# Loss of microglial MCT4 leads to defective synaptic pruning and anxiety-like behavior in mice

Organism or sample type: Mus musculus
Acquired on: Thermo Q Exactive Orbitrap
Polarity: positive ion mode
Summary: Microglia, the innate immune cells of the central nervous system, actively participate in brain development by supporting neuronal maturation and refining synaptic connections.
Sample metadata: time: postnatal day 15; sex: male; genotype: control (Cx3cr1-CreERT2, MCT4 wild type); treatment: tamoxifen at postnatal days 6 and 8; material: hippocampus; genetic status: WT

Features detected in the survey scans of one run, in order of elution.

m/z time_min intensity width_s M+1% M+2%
799.545 3.44 9.8e3 11 - -
147.978 3.44 9.1e3 8 - -
106.951 3.44 8.5e3 6 - -
771.514 3.44 7.9e3 9 - -
190.912 3.44 6.0e3 5 - -
94.065 3.44 6.0e3 5 - -
86.950 3.44 5.8e3 6 - -
84.619 3.44 5.7e3 4 - -
123.972 3.44 5.2e3 10 - -
155.154 3.44 5.1e3 4 - -
375.215 3.44 4.7e3 13 - -
294.939 3.44 4.7e3 7 - -
148.936 3.44 4.7e3 9 - -
368.426 3.44 4.6e3 8 - -
344.262 3.44 3.8e3 5 - -
110.522 3.44 3.7e3 8 - -
135.003 3.44 3.6e3 7 - -
111.039 3.44 3.2e3 6 - -
810.503 3.44 3.0e3 18 - -
88.068 3.44 2.7e3 5 - -
145.980 3.45 1.6e4 11 - -
381.352 3.45 7.3e3 4 39 -
217.105 3.45 5.4e3 4 - -
256.152 3.45 4.0e3 16 - -
839.635 3.45 3.0e3 3 - -
362.927 3.45 2.5e3 7 - -
344.202 3.45 2.3e3 10 - -
102.034 3.45 2.3e3 9 - -
360.244 3.45 2.3e3 2 - -
80.948 3.46 8.8e4 10 - -
158.964 3.46 5.4e4 5 - -
121.975 3.46 1.4e4 7 - -
106.039 3.46 1.0e4 8 - -
103.006 3.46 5.0e3 4 - -
842.568 3.46 3.2e3 12 - -
292.846 3.46 2.7e3 2 - -
87.062 3.46 2.6e3 6 - -
332.332 3.46 2.4e3 5 - -
793.054 3.46 2.3e3 8 - -
170.097 3.47 3.7e5 9 - -
69.045 3.47 2.8e5 7 - -
153.139 3.47 2.1e5 4 - -
90.977 3.47 1.8e5 7 - -
74.071 3.47 8.4e4 4 - -
74.097 3.47 4.1e4 4 - -
185.115 3.47 1.1e4 33 - -
152.022 3.47 8.9e3 3 - -
146.976 3.47 8.8e3 10 - -
146.975 3.47 8.4e3 6 - -
173.079 3.47 5.3e3 4 - -
89.507 3.47 4.8e3 3 - -
136.048 3.47 4.7e3 7 - -
118.123 3.47 4.7e3 5 - -
132.048 3.47 3.9e3 5 - -
90.055 3.47 2.8e3 2 - -
87.055 3.47 2.8e3 5 - -
370.278 3.47 2.8e3 5 - -
174.938 3.47 2.7e3 5 - -
114.066 3.48 1.1e5 4 5 -
84.045 3.48 7.0e4 3 - -
147.984 3.48 4.6e4 11 - -
122.925 3.48 3.9e4 4 - -
86.097 3.48 3.5e4 4 - -
79.990 3.48 3.2e4 4 - -
379.238 3.48 8.9e3 2 - -
84.619 3.48 6.9e3 3 - -
797.529 3.48 6.7e3 7 - -
124.923 3.48 5.7e3 5 - -
172.103 3.48 4.5e3 6 - -
179.064 3.48 4.1e3 5 - -
89.617 3.48 4.0e3 4 - -
818.508 3.48 3.9e3 7 - -
841.528 3.48 3.7e3 6 71 -
156.042 3.48 3.3e3 11 - -
770.061 3.48 3.3e3 6 - -
84.911 3.48 3.1e3 7 - -
90.065 3.48 3.0e3 7 - -
112.896 3.48 2.5e3 7 - -
342.861 3.48 2.4e3 10 - -
69.045 3.48 1.4e5 4 - -
788.522 3.48 1.1e4 11 - -
815.540 3.48 5.4e3 5 - -
162.626 3.53 2.9e3 3 - -
153.139 3.54 2.0e5 4 - -
81.045 3.54 1.6e5 2 - -
113.071 3.54 1.4e5 3 - -
90.977 3.54 1.3e5 5 - -
104.107 3.54 1.1e5 2 - -
85.040 3.54 5.7e4 3 - -
84.045 3.54 5.7e4 4 - -
140.082 3.54 5.6e4 2 - -
99.055 3.54 4.4e4 2 - -
110.020 3.54 3.8e4 7 - -
105.954 3.54 2.4e4 4 - -
179.093 3.54 1.8e4 2 - -
72.068 3.54 1.7e4 4 - -
95.061 3.54 1.4e4 2 - -
71.061 3.54 1.4e4 2 - -
144.989 3.54 1.4e4 11 - -
84.058 3.54 1.2e4 7 - -
242.284 3.54 9.7e3 8 - -
324.244 3.54 7.2e3 6 - -
98.071 3.54 6.6e3 2 - -
146.987 3.54 5.5e3 2 - -
89.617 3.54 3.9e3 3 - -
120.056 3.54 3.3e3 3 - -
87.062 3.54 2.9e3 2 - -
391.285 3.54 4.9e3 2 - -
121.966 3.54 2.8e3 10 - -
393.298 3.57 7.6e4 3 26 -
371.316 3.57 1.1e4 2 - -
84.619 3.57 6.2e3 4 - -
89.617 3.57 3.7e3 3 - -
81.617 3.57 2.4e3 6 - -
527.297 3.57 2.4e3 5 - -
125.084 3.57 2.4e3 3 - -
113.071 3.59 5.7e4 3 - -
146.988 3.59 3.4e3 4 - -
153.139 3.59 2.0e5 6 - -
103.955 3.59 5.1e4 5 - -
344.280 3.59 1.8e4 5 21 -
84.619 3.59 6.6e3 4 - -
89.617 3.59 4.4e3 5 - -
89.507 3.59 3.4e3 5 - -
89.729 3.59 2.4e3 5 - -
69.045 3.60 1.3e5 3 - -
310.311 3.60 7.9e3 3 - -
80.948 3.61 7.2e4 6 - -
79.990 3.61 2.2e4 4 - -
90.977 3.62 1.4e5 5 1 -
114.066 3.62 4.6e4 6 5 -
74.097 3.62 4.4e4 7 - -
401.342 3.62 1.1e4 3 - -
88.112 3.62 5.3e3 2 - -
81.988 3.62 2.6e3 8 - -
80.948 3.63 5.4e4 4 - -
84.045 3.64 6.0e4 6 - -
83.058 3.64 9.4e3 12 - -
288.290 3.64 6.6e3 10 20 -
381.316 3.64 2.7e3 3 - -
304.285 3.65 5.8e3 10 - -
81.617 3.65 2.4e3 3 - -
702.215 3.67 7.2e3 2 - -
85.040 3.68 7.0e3 2 - -
610.185 3.68 2.3e3 26 - -
69.045 3.69 2.0e5 5 - -
84.057 3.69 1.1e4 7 - -
358.217 3.69 5.0e3 8 - -
110.522 3.69 3.7e3 5 - -
170.097 3.70 3.5e5 8 - -
90.977 3.70 1.2e5 4 - -
104.107 3.70 8.7e4 3 - -
74.097 3.70 4.4e4 5 - -
146.988 3.70 3.1e3 7 - -
153.139 3.71 2.6e5 7 - -
338.342 3.71 1.4e5 3 21 -
114.066 3.71 5.2e4 3 - -
103.955 3.71 4.1e4 3 - -
798.542 3.71 2.4e4 5 47 -
122.925 3.71 1.9e4 5 - -
79.990 3.71 1.8e4 3 - -
274.873 3.71 1.1e4 2 - -
290.848 3.71 5.7e3 2 - -
190.912 3.71 4.8e3 4 - -
206.886 3.71 4.6e3 4 - -
367.336 3.71 3.9e3 4 - -
866.530 3.71 3.8e3 4 - -
410.849 3.71 3.8e3 6 - -
342.861 3.71 3.8e3 4 - -
124.923 3.71 3.7e3 4 - -
354.320 3.71 3.6e3 5 - -
87.062 3.71 2.9e3 9 - -
100.063 3.72 5.8e4 2 - -
85.040 3.72 5.4e4 2 - -
74.071 3.72 5.1e4 4 - -
94.065 3.72 5.3e3 6 - -
120.056 3.72 3.4e3 3 - -
75.055 3.72 3.1e3 3 - -
81.045 3.73 1.6e5 2 - -
140.082 3.73 4.4e4 2 - -
117.066 3.73 4.3e3 3 - -
107.060 3.73 2.5e3 3 - -
90.177 3.74 2.6e3 21 - -
84.508 3.75 2.8e4 2 - -
819.574 3.75 6.5e3 2 73 -
81.617 3.75 4.0e3 2 - -
90.977 3.76 2.0e5 2 - -
748.529 3.76 4.7e4 2 - -
792.555 3.76 4.5e4 2 47 -
768.555 3.76 3.5e4 2 69 23
798.542 3.76 3.4e4 2 47 22
750.544 3.76 3.3e4 2 50 -
724.529 3.76 2.7e4 2 49 -
752.559 3.76 2.7e4 2 - -
764.524 3.76 2.3e4 2 - -
766.539 3.76 2.1e4 2 54 -
84.619 3.76 2.1e4 2 - -
772.526 3.76 1.6e4 2 64 -
814.538 3.76 1.6e4 2 - -
776.559 3.76 1.5e4 2 42 -
